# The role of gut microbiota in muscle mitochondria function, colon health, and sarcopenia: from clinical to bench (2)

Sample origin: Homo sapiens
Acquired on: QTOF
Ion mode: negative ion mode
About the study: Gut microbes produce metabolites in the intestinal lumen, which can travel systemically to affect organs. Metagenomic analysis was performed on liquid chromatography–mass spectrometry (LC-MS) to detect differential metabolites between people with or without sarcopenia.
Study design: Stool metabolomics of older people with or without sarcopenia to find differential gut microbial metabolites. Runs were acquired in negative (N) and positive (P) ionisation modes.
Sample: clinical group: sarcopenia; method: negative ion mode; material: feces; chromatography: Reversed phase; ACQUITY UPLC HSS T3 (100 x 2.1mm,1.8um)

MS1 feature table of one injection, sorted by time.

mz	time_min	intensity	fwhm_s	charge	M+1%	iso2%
289.093	1.13	4.4e2	7	-	-	-
177.020	1.13	4.4e2	3	-	-	-
419.127	1.13	4.3e2	2	-	-	-
467.140	1.13	4.1e2	2	-	-	-
97.030	1.13	4.0e2	3	-	-	-
202.072	1.13	4.0e2	4	-	-	-
216.052	1.13	3.7e2	2	-	-	-
124.041	1.13	3.5e2	2	-	-	-
521.126	1.13	3.4e2	2	-	-	-
175.062	1.13	3.2e2	2	-	-	-
80.966	1.14	1.3e3	13	-	-	-
261.006	1.14	1.3e3	4	-	-	-
305.087	1.14	1.2e3	4	-	-	-
131.035	1.14	1.0e3	3	-	-	-
277.003	1.14	7.7e2	4	-	-	-
292.103	1.14	6.7e2	5	-	-	-
217.071	1.14	6.5e2	4	-	-	-
133.030	1.14	5.4e2	3	-	-	-
277.091	1.14	5.4e2	2	-	-	-
163.061	1.14	5.3e2	7	-	-	-
115.004	1.14	4.9e2	6	-	-	-
231.051	1.14	4.8e2	14	-	-	-
357.056	1.14	4.5e2	3	-	-	-
256.977	1.14	4.5e2	6	-	-	-
197.046	1.14	4.5e2	6	-	-	-
336.102	1.14	4.4e2	4	-	-	-
245.068	1.14	4.1e2	3	-	-	-
232.082	1.14	3.9e2	10	-	-	-
257.067	1.14	3.5e2	5	-	-	-
149.025	1.14	3.5e2	6	-	-	-
231.135	1.14	1.2e3	4	-	-	-
281.036	1.14	7.9e2	3	-	-	-
102.056	1.14	7.6e2	6	-	-	-
330.060	1.14	6.9e2	4	-	-	-
147.030	1.14	5.0e2	4	-	-	-
110.026	1.14	3.7e2	2	-	-	-
292.140	1.14	3.7e2	8	-	-	-
268.082	1.14	3.6e2	3	-	-	-
155.035	1.14	3.1e2	2	-	-	-
88.989	1.14	2.6e2	3	-	-	-
200.056	1.15	1.1e3	5	-	-	-
216.088	1.15	3.2e2	3	-	-	-
178.037	1.16	3.3e2	3	-	-	-
201.081	1.16	2.7e2	4	-	-	-
206.997	1.17	1.5e3	4	-	-	-
241.001	1.17	6.9e2	4	-	-	-
222.992	1.17	5.7e2	4	-	-	-
274.987	1.17	4.3e2	6	-	-	-
245.114	1.18	1.5e3	6	-	-	-
173.082	1.18	8.5e2	3	-	-	-
259.130	1.18	6.8e2	9	-	-	-
254.115	1.18	4.6e2	2	-	-	-
116.929	1.18	4.0e2	52	-	-	-
346.056	1.18	3.4e2	5	-	-	-
247.029	1.18	2.8e2	4	-	-	-
406.080	1.19	4.4e2	4	-	-	-
130.943	1.19	4.3e2	24	-	-	-
116.018	1.19	3.7e2	9	-	-	-
109.041	1.19	3.7e2	2	-	-	-
87.046	1.19	8.7e2	8	-	-	-
186.077	1.19	8.5e2	7	-	-	-
159.066	1.19	7.0e2	5	-	-	-
165.913	1.19	3.8e2	3	-	-	-
228.052	1.19	3.8e2	5	-	-	-
225.931	1.19	3.4e2	4	-	-	-
245.013	1.20	1.0e3	5	-	-	-
269.068	1.20	4.1e2	9	-	-	-
174.077	1.21	7.3e2	4	-	-	-
285.069	1.21	3.3e2	5	-	-	-
229.071	1.21	3.2e2	13	-	-	-
173.046	1.22	9.1e2	5	-	-	-
251.097	1.22	3.3e2	2	-	-	-
515.129	1.23	5.0e2	3	-	-	-
251.987	1.23	3.2e2	6	-	-	-
285.880	1.24	7.1e2	4	-	-	-
99.009	1.24	6.8e2	12	-	-	-
94.031	1.24	5.1e2	5	-	-	-
265.077	1.24	4.0e2	2	-	-	-
201.077	1.24	1.1e3	4	-	-	-
221.987	1.24	4.8e2	3	-	-	-
271.924	1.24	3.5e2	3	-	-	-
307.050	1.24	3.4e2	3	-	-	-
120.039	1.25	5.6e2	4	-	-	-
206.021	1.25	4.6e2	7	-	-	-
243.881	1.25	4.3e2	3	-	-	-
251.986	1.25	3.0e2	4	-	-	-
241.884	1.26	7.3e2	4	-	-	-
277.860	1.26	5.5e2	3	-	-	-
240.994	1.26	5.4e2	3	-	-	-
164.058	1.26	5.0e2	4	-	-	-
279.858	1.26	4.7e2	3	-	-	-
249.903	1.26	3.2e2	3	-	-	-
127.871	1.27	9.6e2	33	-	-	-
165.042	1.28	5.3e2	4	-	-	-
308.044	1.28	4.6e2	31	-	-	-
351.075	1.28	4.3e2	4	-	-	-
145.050	1.28	3.9e2	4	-	-	-
227.067	1.29	1.6e3	3	-	-	-
303.050	1.29	1.3e3	3	-	-	-
330.068	1.29	1.2e3	3	-	-	-
